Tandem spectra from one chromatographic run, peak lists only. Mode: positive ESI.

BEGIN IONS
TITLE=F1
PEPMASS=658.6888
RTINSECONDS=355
133.0778 100
177.1008 77
166.0787 46
124.0732 36
144.0684 35
146.0849 19
221.1240 18
188.0921 18
102.0620 16
210.1030 10
437.2070 10
155.0890 10
199.1072 10
232.1153 9
349.1606 8
147.0307 8
254.1251 8
567.2746 8
END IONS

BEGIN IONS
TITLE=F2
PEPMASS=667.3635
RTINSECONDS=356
133.0788 100
177.1019 68
102.0624 46
124.0744 36
146.0860 21
155.0897 19
144.0696 16
166.0803 13
221.1278 12
188.0945 10
134.0824 8
117.0842 7
210.1051 7
168.0957 6
159.0924 5
137.0561 5
111.0680 5
178.1055 4
END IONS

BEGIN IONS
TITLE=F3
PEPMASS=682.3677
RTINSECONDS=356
133.0793 100
177.1020 64
102.0628 34
124.0740 31
144.0683 30
166.0798 27
155.0905 21
146.0854 18
221.1255 14
188.0932 14
232.1137 13
168.0953 10
175.0859 9
210.1022 9
178.1066 8
265.1509 7
134.0830 7
254.1300 6
END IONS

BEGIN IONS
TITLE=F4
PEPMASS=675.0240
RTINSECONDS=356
133.0790 100
177.1018 63
144.0701 52
166.0810 28
102.0637 27
146.0856 24
155.0899 23
188.0918 22
221.1251 22
124.0733 16
168.0991 13
287.1320 13
672.9995 12
265.1472 11
175.0852 10
393.1873 9
672.6618 8
178.1052 7
END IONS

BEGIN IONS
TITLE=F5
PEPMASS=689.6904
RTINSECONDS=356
133.0789 100
177.1019 96
689.6805 77
144.0693 60
166.0808 57
102.0628 38
188.0929 28
221.1254 25
124.0749 22
146.0852 17
210.1051 17
687.6808 15
175.0879 13
155.0893 11
168.0950 10
393.1842 10
481.2373 10
375.1754 9
END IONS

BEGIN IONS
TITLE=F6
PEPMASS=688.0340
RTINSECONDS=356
133.0789 100
177.1021 59
144.0688 53
221.1250 30
166.0802 30
102.0631 27
188.0936 26
146.0858 26
210.1023 24
155.0890 23
124.0747 20
168.1000 15
265.1482 10
134.0820 9
349.1651 9
254.1269 8
463.2228 8
131.0617 8
END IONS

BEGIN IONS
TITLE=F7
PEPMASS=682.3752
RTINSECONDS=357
133.0792 100
177.1032 46
102.0630 34
124.0748 25
144.0690 14
146.0867 13
188.0930 12
166.0823 12
221.1271 11
168.0983 9
155.0925 9
178.1070 8
131.0630 7
134.0841 5
175.0871 4
232.1144 4
309.1721 4
136.0651 4
END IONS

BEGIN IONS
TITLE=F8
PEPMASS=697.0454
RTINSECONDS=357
133.0793 100
177.1030 52
102.0633 35
124.0738 28
221.1260 21
146.0859 20
144.0695 16
166.0807 16
155.0918 16
210.1042 13
188.0906 11
178.1053 9
131.0636 7
199.1155 7
117.0850 6
175.0846 6
331.1531 5
254.1253 5
END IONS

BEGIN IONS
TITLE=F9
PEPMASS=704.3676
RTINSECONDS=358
704.3589 100
133.0796 87
177.1021 77
144.0696 36
166.0812 32
102.0624 27
188.0923 27
210.1027 22
146.0865 20
221.1240 19
124.0754 18
702.3453 15
155.0912 15
168.0949 13
657.3307 11
175.0864 10
134.0827 10
232.1163 10
END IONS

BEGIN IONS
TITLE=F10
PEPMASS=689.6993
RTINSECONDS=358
133.0794 100
144.0695 53
177.1027 38
124.0757 33
166.0807 30
188.0913 27
102.0625 22
146.0860 19
221.1277 18
168.0978 15
155.0908 15
175.0898 13
254.1241 13
613.3018 11
210.1062 11
265.1477 9
232.1153 8
178.1037 8
END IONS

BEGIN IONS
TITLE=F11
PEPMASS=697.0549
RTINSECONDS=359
133.0802 100
177.1036 67
124.0738 51
146.0878 34
102.0648 31
155.0918 22
144.0706 18
166.0806 17
221.1292 17
168.1022 14
265.1508 10
178.1087 9
188.0968 9
89.0556 8
241.1344 7
174.0652 7
215.1315 7
572.2338 7
END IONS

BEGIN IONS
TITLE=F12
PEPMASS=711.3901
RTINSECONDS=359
133.0801 100
177.1051 48
124.0766 41
102.0640 39
155.0917 28
146.0875 25
144.0714 16
232.1196 15
168.0986 14
178.1066 14
188.0942 13
221.1261 11
166.0836 11
175.0859 9
117.0828 9
243.1480 8
397.2187 7
157.0751 7
END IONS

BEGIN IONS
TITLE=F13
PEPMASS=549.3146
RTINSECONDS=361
300.1716 100
299.1649 48
133.0816 43
177.1050 30
425.2509 22
301.1761 19
102.0651 18
144.0726 18
424.2434 12
146.0889 11
166.0807 10
124.0768 8
196.0778 7
221.1298 6
188.0926 6
426.2520 6
437.2209 5
155.0920 5
END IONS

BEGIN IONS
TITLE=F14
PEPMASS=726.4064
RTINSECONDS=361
133.0822 100
177.1060 58
124.0763 34
102.0642 33
144.0709 29
146.0880 24
188.0956 21
166.0844 20
221.1284 20
137.0583 16
131.0660 15
134.0845 14
155.0959 10
117.0901 10
161.1076 10
265.1557 10
175.0897 9
361.1034 9
END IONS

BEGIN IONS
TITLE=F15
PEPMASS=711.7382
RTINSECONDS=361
133.0820 100
177.1048 63
124.0767 37
102.0647 30
166.0819 25
144.0704 18
180.0910 16
131.0638 16
155.0910 13
168.0996 13
133.0548 12
116.0596 12
120.0767 12
254.1294 12
229.1513 11
136.0694 11
362.1201 11
665.3109 10
END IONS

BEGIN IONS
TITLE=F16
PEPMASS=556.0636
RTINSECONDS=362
133.0834 100
177.1080 57
102.0654 50
124.0773 27
144.0717 26
146.0899 25
221.1351 19
166.0851 17
152.0520 16
188.0986 13
155.0945 13
189.0406 11
277.0849 9
134.0857 9
138.0277 9
243.1117 9
233.0618 9
265.1618 9
END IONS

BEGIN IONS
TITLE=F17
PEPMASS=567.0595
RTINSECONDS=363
133.0824 100
177.1069 57
124.0777 46
102.0652 41
144.0734 37
166.0847 29
146.0906 28
155.0956 25
188.0954 22
221.1330 21
178.1109 19
196.0809 17
175.0932 15
131.0577 15
160.0410 13
134.0867 12
210.1097 12
375.1897 11
END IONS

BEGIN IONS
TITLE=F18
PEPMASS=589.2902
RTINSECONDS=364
464.2075 100
297.1167 33
465.2101 30
589.2894 26
466.2185 17
298.1185 12
133.0832 9
177.1089 6
144.0734 6
404.1889 6
467.2245 6
299.1317 5
463.1961 4
406.2045 4
126.0888 3
462.1905 3
160.0422 3
166.0838 3
END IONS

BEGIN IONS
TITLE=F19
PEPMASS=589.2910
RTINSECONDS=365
464.2084 100
466.2223 48
297.1164 35
465.2130 32
589.2910 21
299.1303 17
298.1162 9
467.2277 9
133.0842 8
177.1072 6
124.0775 6
144.0760 5
392.1853 5
348.1976 5
406.2020 5
102.0660 5
462.1907 5
146.0901 5
END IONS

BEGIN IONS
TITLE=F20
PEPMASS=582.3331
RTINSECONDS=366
133.0834 100
102.0667 51
423.2372 44
424.2498 42
177.1106 31
124.0777 28
300.1717 26
425.2531 26
329.1810 24
422.2377 23
462.1960 22
549.3248 21
155.0977 20
210.1146 19
455.2624 18
547.3149 18
180.1018 17
221.1311 17
END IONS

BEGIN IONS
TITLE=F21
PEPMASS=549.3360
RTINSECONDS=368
300.1786 100
426.2699 92
301.1866 70
299.1707 35
549.3367 31
425.2604 21
427.2737 17
302.1878 16
424.2541 14
166.0845 5
180.1015 4
144.0766 3
547.3558 3
227.1485 3
168.1005 3
164.0693 3
126.0882 3
352.2412 3
END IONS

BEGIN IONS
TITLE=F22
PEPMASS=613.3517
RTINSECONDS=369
180.0997 100
181.1026 12
133.0832 11
102.0669 9
177.1079 7
166.0861 7
182.1024 6
304.1699 5
289.1564 4
138.0870 4
303.1659 4
124.0780 4
155.0981 4
146.0893 4
123.0424 4
181.0466 4
186.1223 3
134.0877 3
END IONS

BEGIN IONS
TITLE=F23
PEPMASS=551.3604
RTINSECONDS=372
426.2753 100
301.1908 68
300.1830 68
551.3585 47
427.2799 31
299.1770 30
549.3457 16
425.2646 16
424.2598 13
302.1936 8
428.2768 8
166.0899 6
180.1007 6
126.0930 5
227.1508 4
345.1832 3
136.1157 3
192.1043 3
END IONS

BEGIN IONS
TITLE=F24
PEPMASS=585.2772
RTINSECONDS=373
462.2084 100
463.2136 69
464.2193 51
360.2132 33
404.1984 33
585.2779 24
390.1849 23
297.1252 22
419.2250 21
299.1387 18
445.2047 15
346.1959 13
344.1788 11
331.1684 11
403.1875 11
391.1800 11
108.0835 11
465.2278 9
END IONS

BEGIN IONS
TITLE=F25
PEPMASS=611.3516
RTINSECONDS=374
180.1033 100
303.1740 49
454.2735 26
181.1054 25
287.1446 25
468.2568 23
301.1612 19
344.1837 18
593.3340 18
133.0849 16
413.2294 16
361.1792 16
486.2603 16
305.1790 15
204.0644 14
484.2518 14
319.1756 14
304.1752 14
END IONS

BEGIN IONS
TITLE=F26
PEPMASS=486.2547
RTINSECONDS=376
486.2549 100
346.1476 95
361.1726 83
273.2186 30
180.0990 28
182.0797 28
255.2052 27
345.1398 26
301.1516 24
430.3239 24
329.1477 20
286.1246 20
140.1056 19
287.1356 19
383.2976 19
427.2393 18
166.0819 16
426.2295 16
END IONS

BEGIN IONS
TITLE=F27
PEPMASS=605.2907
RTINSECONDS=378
301.1510 100
462.1983 67
463.2007 56
464.2058 47
299.1354 43
297.1235 43
587.2766 42
120.0797 39
480.2076 37
180.0975 31
360.2089 30
344.1694 29
331.1587 28
302.1538 24
215.1352 23
302.1135 23
397.2067 23
300.1400 22
END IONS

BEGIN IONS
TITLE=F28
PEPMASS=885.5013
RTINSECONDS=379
885.5000 100
760.4171 16
180.0984 12
598.1710 11
686.3821 11
343.1654 11
593.3303 11
589.3510 10
618.2941 10
761.4305 10
559.7839 10
594.2397 9
215.1091 9
331.0875 9
181.0497 9
883.4772 9
466.2246 8
832.0962 8
END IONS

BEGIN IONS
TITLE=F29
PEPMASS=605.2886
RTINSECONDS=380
301.1506 100
463.1983 77
462.1912 73
587.2747 39
464.2020 37
166.0850 33
299.1327 31
465.2154 25
317.1522 24
120.0770 22
194.1199 22
588.2783 21
297.1179 21
390.1899 19
404.1843 19
287.1352 19
360.1914 19
391.0840 18
END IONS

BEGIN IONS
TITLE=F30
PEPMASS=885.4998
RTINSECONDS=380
885.4999 100
343.1591 30
760.4124 19
468.2416 18
594.3246 18
883.4786 16
303.1609 12
180.0977 12
591.3027 12
177.0618 12
761.4203 12
442.2321 12
609.2202 11
207.1170 11
182.0753 11
224.0827 11
392.1225 11
580.2568 11
END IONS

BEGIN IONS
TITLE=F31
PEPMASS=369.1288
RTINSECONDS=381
177.0518 100
145.0270 58
146.0294 18
170.0339 17
117.0319 17
108.0783 16
207.0340 15
149.0594 15
105.0715 12
275.1521 12
134.0451 12
334.1319 12
137.1385 11
133.0598 11
130.0673 11
190.0838 11
105.0348 10
264.0544 10
END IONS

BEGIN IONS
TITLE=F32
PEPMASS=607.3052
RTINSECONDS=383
166.0858 100
301.1518 69
148.0729 65
180.0972 55
465.2071 31
345.1461 30
299.1328 27
462.1959 27
168.0977 27
466.2334 26
293.1855 26
468.2449 26
587.2745 25
167.0940 24
177.0524 23
317.1461 21
463.2011 20
133.0830 20
END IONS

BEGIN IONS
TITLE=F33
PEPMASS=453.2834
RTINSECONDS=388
453.2805 100
352.2495 18
206.0575 15
393.2660 14
187.1475 14
123.1190 13
344.1783 13
265.1400 13
192.0487 12
230.1403 11
196.1695 11
375.2509 11
161.1277 11
286.7236 11
451.2786 10
95.0841 10
232.0621 10
350.6918 9
END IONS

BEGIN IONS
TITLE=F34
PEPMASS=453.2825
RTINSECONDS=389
453.2784 100
393.2604 14
351.2554 12
157.0984 11
128.0730 10
311.1772 10
150.0960 9
166.0913 9
285.1763 8
299.1452 8
451.2723 7
145.0792 7
192.0938 7
227.1856 7
185.1410 7
243.1313 7
346.1789 7
129.0669 7
END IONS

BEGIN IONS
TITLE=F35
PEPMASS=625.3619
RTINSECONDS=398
622.0312 100
623.0278 38
539.9932 22
541.0178 21
208.1046 18
301.1599 16
479.0035 13
617.2583 12
331.1628 11
477.9954 11
180.0990 11
558.0182 10
323.1898 10
393.9685 10
269.9225 10
123.1168 10
450.2339 10
468.2407 10
END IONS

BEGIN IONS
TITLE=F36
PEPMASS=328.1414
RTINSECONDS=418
238.1098 100
268.1187 80
298.1289 75
208.0980 47
215.1058 38
275.1322 31
299.1453 31
245.1192 28
229.0977 24
209.1042 24
227.0626 21
232.1127 21
224.1441 20
216.1137 20
135.1136 18
246.1255 16
289.1345 16
227.1170 15
END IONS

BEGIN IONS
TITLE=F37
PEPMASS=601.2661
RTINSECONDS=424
299.1388 100
300.1434 29
285.1238 17
301.1424 16
301.1124 11
303.1367 9
243.1089 9
271.1448 9
234.1109 8
208.0985 8
411.2320 8
297.1243 7
485.2567 7
272.1497 6
140.0801 6
345.1566 6
388.1951 6
394.6762 6
END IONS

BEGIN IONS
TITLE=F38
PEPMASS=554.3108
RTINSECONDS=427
533.2847 100
533.7877 75
554.3129 67
496.7779 39
168.1050 35
270.1247 28
496.2712 25
534.2871 24
381.1689 22
504.6982 22
277.1049 20
504.7911 20
353.1975 18
486.2431 18
126.0898 18
147.0480 18
139.0512 17
149.1316 17
END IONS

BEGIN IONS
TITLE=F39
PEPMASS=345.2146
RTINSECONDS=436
285.1970 100
240.2327 35
184.0715 33
161.0727 30
284.2008 29
241.2442 25
206.0658 25
286.2009 22
146.0600 20
345.2163 19
147.0583 19
201.1022 16
187.0879 16
185.0766 14
173.0714 13
172.0433 13
172.0728 12
300.1879 11
END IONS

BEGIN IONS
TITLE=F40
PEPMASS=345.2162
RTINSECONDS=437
285.1939 100
284.1975 40
146.0613 38
240.2305 38
184.0760 37
345.2165 34
219.0773 31
147.0549 27
206.0653 23
160.0651 20
162.0592 17
187.0847 16
200.0931 15
161.0699 15
199.0847 15
241.2307 15
183.1718 15
215.0602 15
END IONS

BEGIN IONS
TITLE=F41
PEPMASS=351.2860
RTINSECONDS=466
351.2848 100
308.1182 19
256.9788 10
139.0206 10
163.0059 10
309.1267 10
165.0271 10
168.1004 10
134.1103 10
265.0856 10
161.9114 9
197.0275 9
254.8959 9
91.0610 9
123.0460 9
125.0651 9
173.1305 9
112.9054 9
END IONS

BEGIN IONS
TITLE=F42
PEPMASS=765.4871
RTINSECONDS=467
437.1914 100
438.1952 41
357.2784 19
351.2891 9
339.2693 6
439.2019 4
437.2638 4
438.2928 3
303.1312 3
349.2722 3
372.1914 3
352.2941 3
321.9967 3
371.2563 2
288.1756 2
376.2923 2
358.2797 2
475.1683 2
END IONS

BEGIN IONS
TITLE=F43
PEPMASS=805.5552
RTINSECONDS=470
413.2666 100
414.2716 36
415.2787 19
437.1970 9
416.2860 5
431.2704 4
397.2694 3
391.2411 3
438.1951 3
147.1107 3
411.2541 2
391.1060 2
309.2528 2
273.1880 2
END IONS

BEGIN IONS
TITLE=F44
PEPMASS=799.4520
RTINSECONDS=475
409.1744 100
413.2660 70
410.1763 25
373.2712 13
411.1804 12
391.2828 11
414.2681 8
387.1824 6
355.2650 6
431.2841 5
309.2538 4
392.2869 4
356.2511 4
797.3342 4
412.2159 3
119.0866 3
391.1093 3
415.2646 3
END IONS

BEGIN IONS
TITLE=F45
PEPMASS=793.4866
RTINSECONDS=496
437.1929 100
438.1966 25
379.2830 16
377.2632 6
380.2845 5
395.0823 3
439.1960 3
626.8212 2
438.2610 2
499.4622 2
376.2615 2
END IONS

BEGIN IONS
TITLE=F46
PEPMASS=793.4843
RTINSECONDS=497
437.1929 100
438.1974 36
379.2827 18
439.1955 7
453.1636 5
377.2638 4
177.0491 3
526.2442 3
533.2440 3
291.1260 3
298.1237 3
378.2663 3
380.2814 3
440.2223 3
169.1254 3
625.8513 3
308.7359 2
355.1578 2
END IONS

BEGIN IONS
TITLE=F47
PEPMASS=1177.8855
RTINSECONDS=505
357.2788 100
375.2886 23
358.2818 23
785.5905 11
339.2680 9
376.2969 7
786.5927 6
359.2831 4
767.5848 4
768.5837 4
785.4022 3
393.2999 3
229.1962 3
785.5147 3
787.5321 3
186.0694 3
221.1503 3
340.2645 3
END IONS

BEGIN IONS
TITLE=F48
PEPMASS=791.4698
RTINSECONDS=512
437.1918 100
377.2671 99
438.1949 27
378.2687 24
379.2789 15
439.2021 7
375.2474 5
119.0857 4
359.2510 3
380.2762 3
265.1689 3
299.2504 3
303.1144 3
319.1926 3
437.2896 3
317.2509 3
203.1005 3
359.2149 3
END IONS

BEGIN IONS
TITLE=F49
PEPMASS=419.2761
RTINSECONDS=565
419.2755 100
359.2538 23
360.2704 17
343.1697 14
219.0473 11
289.8587 11
293.1098 11
201.1590 10
320.1876 10
406.3946 10
109.0651 10
147.1179 10
315.2238 10
111.9823 10
173.0119 10
189.1342 10
317.2316 10
109.1004 10
END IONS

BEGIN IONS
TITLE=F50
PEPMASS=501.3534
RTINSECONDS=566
501.3558 100
499.3759 43
174.1302 16
311.1309 16
135.0835 14
204.1073 14
107.0876 13
175.1483 13
303.1866 13
145.0614 13
174.0017 13
416.3204 13
124.9363 12
362.1820 12
435.2771 12
193.1574 12
408.0232 12
495.0516 12
END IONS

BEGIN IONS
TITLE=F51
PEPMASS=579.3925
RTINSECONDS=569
345.1935 100
293.2065 78
327.1829 77
309.1726 65
579.3905 38
311.1962 23
294.2151 22
346.1926 22
310.1785 21
328.1872 15
181.1613 12
135.1183 12
343.1390 11
203.1402 10
245.1439 10
279.2369 10
343.1668 10
347.2235 10
END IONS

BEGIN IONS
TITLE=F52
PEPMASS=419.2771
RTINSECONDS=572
419.2758 100
317.2422 10
282.1342 5
359.2540 4
343.2318 4
241.1363 4
243.2274 4
345.1856 4
360.2500 3
197.0445 3
295.1384 3
105.0711 3
397.1831 3
417.1400 3
215.1714 3
165.0912 3
205.1965 3
176.1690 3
END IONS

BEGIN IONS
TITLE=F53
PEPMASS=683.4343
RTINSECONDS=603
683.4348 100
327.1793 4
371.2086 4
681.4944 3
351.2429 3
307.2267 3
448.3086 3
300.1075 3
466.9323 3
186.0905 3
305.2588 3
434.8050 3
189.0907 3
502.7732 3
659.0715 3
203.1205 3
236.0856 3
287.1531 2
END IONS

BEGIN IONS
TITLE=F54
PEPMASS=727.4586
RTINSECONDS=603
727.4614 100
353.1729 11
351.1542 10
399.2913 7
419.1691 7
335.1785 7
342.1898 6
433.2668 6
437.1915 6
613.3373 5
371.1949 5
382.1052 5
345.2338 5
359.1624 5
398.1099 5
373.2552 5
486.1805 5
489.1523 5
END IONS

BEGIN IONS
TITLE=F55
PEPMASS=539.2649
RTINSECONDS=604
539.2655 100
480.2507 7
298.1789 4
421.2367 4
263.1895 3
481.2526 3
199.0701 3
479.2267 3
301.1437 3
420.2276 3
319.1526 3
503.3753 3
191.1876 2
288.1595 2
357.1781 2
218.0897 2
355.2068 2
451.2130 2
END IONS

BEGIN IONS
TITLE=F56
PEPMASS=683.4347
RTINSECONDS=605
683.4319 100
307.1735 7
307.2200 6
343.2246 5
645.2394 5
177.1082 5
351.0532 4
363.2072 4
248.2005 4
341.2845 4
197.0838 4
427.3189 4
407.2132 4
298.1034 4
109.1006 4
235.1155 4
391.0552 4
417.7579 4
END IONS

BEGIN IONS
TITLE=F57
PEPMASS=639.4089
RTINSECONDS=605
639.4084 100
363.2135 27
341.2095 12
308.2282 10
307.2230 7
364.2187 7
319.2213 6
329.2007 5
353.1584 4
343.2262 4
357.1654 4
353.1966 4
353.2540 4
307.2745 4
327.2319 4
355.2072 4
328.2354 4
359.1841 3
END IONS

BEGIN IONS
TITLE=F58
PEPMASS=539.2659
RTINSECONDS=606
539.2629 100
480.2503 11
359.2945 9
144.0865 6
137.1337 5
481.2588 5
421.2373 5
359.2028 5
180.9234 5
507.9344 5
307.2257 5
274.1979 5
524.2492 5
162.1420 5
341.2064 5
466.2561 5
252.0608 5
350.7254 4
END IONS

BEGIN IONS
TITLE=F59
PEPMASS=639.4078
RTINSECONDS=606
639.4076 100
363.2135 35
341.2029 8
307.2251 7
343.2194 5
301.1398 5
364.2182 5
308.2274 4
327.2310 4
320.2201 4
244.1306 3
342.2119 3
72.0094 3
357.2387 3
365.1735 3
519.4043 3
329.1982 3
147.1182 3
END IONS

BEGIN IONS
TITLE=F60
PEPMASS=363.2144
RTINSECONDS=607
363.2133 100
162.1319 14
110.1057 11
178.0938 11
260.0348 11
361.2656 11
149.1360 10
237.1751 10
305.2395 10
275.1662 9
359.3434 9
179.1451 9
209.0674 9
219.2036 9
145.0986 8
146.1049 8
164.1630 8
271.1159 8
END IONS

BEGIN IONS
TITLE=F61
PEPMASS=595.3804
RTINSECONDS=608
595.3805 100
319.2236 52
301.1429 20
320.2253 8
299.1440 5
353.2136 4
517.3755 4
307.2182 3
300.1398 3
359.2284 3
180.1013 3
321.2341 3
297.2435 3
302.1544 3
313.2099 3
279.2271 3
333.1172 3
569.3070 3
END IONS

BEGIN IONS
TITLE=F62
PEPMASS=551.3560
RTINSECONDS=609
551.3556 100
257.1672 6
509.2580 6
525.2872 5
465.2404 4
425.2207 3
319.2143 3
459.9575 3
183.0579 2
413.2149 2
205.0601 2
353.2019 2
151.9453 2
510.2607 2
322.3294 2
511.2505 2
320.2202 2
431.2253 2
END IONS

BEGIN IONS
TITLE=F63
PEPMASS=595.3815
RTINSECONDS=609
595.3811 100
319.2241 66
301.1409 25
299.1355 6
337.2221 6
279.2301 6
302.1440 6
303.1871 5
315.1926 5
321.2284 4
320.2268 4
300.1449 4
263.2371 4
302.1945 4
228.1296 4
301.2103 4
308.2212 4
234.0620 4
END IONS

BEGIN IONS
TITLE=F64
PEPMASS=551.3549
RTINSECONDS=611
551.3555 100
257.1643 8
509.2595 7
525.2845 6
339.2178 6
473.3400 6
524.2413 5
414.9184 4
135.9259 4
535.2609 4
271.1637 4
453.2596 4
183.0901 4
151.1279 4
223.1114 4
170.0936 3
332.6854 3
301.1475 3
END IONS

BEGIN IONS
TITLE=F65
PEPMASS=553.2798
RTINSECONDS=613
553.2797 100
551.3539 60
525.2808 9
371.2288 8
526.2946 7
177.1095 7
509.2531 7
524.2368 5
251.0897 4
495.2605 4
419.2336 4
523.2714 4
166.0863 3
510.2568 3
435.2114 3
447.2148 3
301.1448 3
421.2068 3
END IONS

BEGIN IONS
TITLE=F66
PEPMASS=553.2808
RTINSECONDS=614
553.2803 100
551.3581 53
525.2826 16
509.2550 12
510.2526 8
535.2646 5
526.2922 5
453.2619 4
465.2270 4
421.2031 4
409.2332 4
466.2430 4
301.1375 4
431.2104 3
536.2556 3
327.2242 3
451.2107 3
177.1097 3
END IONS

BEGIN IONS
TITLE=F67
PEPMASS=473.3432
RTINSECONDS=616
473.3433 100
141.9541 5
415.4085 4
173.0696 4
471.3590 4
241.0469 4
321.1739 4
359.0268 4
154.0967 4
197.9916 4
341.1961 4
470.3532 4
221.1590 4
397.3201 4
438.2769 4
390.6894 3
162.9174 3
228.1243 3
END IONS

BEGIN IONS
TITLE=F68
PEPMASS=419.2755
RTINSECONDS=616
419.2753 100
339.2166 15
95.0872 13
417.2592 13
293.1315 12
275.1993 12
161.1298 11
135.1144 10
272.2101 10
153.0916 8
290.1602 8
143.0266 8
249.1689 8
303.1384 8
187.1060 8
193.1162 8
51.9475 7
163.1546 7
END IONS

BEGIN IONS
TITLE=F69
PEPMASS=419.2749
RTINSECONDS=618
419.2758 100
339.2230 21
417.2574 18
121.1005 15
105.0690 15
187.9769 13
333.1661 11
149.0272 11
177.0939 11
293.1284 10
161.1301 10
123.1233 10
357.2372 9
357.2773 9
321.2663 9
339.2798 9
372.2263 9
165.0867 9
END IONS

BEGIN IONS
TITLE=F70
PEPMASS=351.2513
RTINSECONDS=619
351.2492 100
91.1162 14
289.2705 14
339.2259 13
121.1026 13
98.0649 13
109.1047 12
189.1645 12
133.0331 12
219.1329 12
312.3053 12
245.1876 12
184.1136 11
164.1477 11
195.0658 11
137.1360 11
267.1375 11
289.2333 11
END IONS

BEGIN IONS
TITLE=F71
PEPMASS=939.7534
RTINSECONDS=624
639.4882 100
640.4909 40
357.2320 34
339.2212 23
375.2412 15
641.4934 10
358.2354 8
340.2232 5
376.2457 2
END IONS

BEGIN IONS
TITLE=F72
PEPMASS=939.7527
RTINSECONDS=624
639.4878 100
640.4905 42
357.2315 40
339.2205 22
375.2417 14
641.4924 11
358.2334 8
340.2235 4
376.2435 3
END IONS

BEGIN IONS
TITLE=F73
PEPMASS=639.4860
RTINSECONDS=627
357.2298 100
339.2209 88
337.2711 42
375.2397 37
639.4830 29
323.2549 26
340.2249 25
321.2116 18
358.2325 17
338.2757 16
341.2097 16
324.2586 12
322.2156 7
376.2417 7
321.2561 7
327.2268 5
359.2413 5
337.1722 5
END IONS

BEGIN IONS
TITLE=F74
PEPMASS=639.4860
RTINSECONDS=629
357.2289 100
339.2206 96
337.2704 33
321.2075 29
340.2233 22
375.2404 20
639.4849 20
323.2560 19
358.2326 17
341.2065 13
338.2724 11
324.2596 7
343.2236 6
135.1190 6
359.2472 6
339.2860 5
322.2123 5
336.2586 5
END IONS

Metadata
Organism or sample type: Homo sapiens
Acquired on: maXis
Study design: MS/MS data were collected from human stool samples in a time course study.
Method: maXis instrument, MS/MS
Material: stool
Study: Human Stool Study from Human Stool
Tags: Human, Time Course, Stool
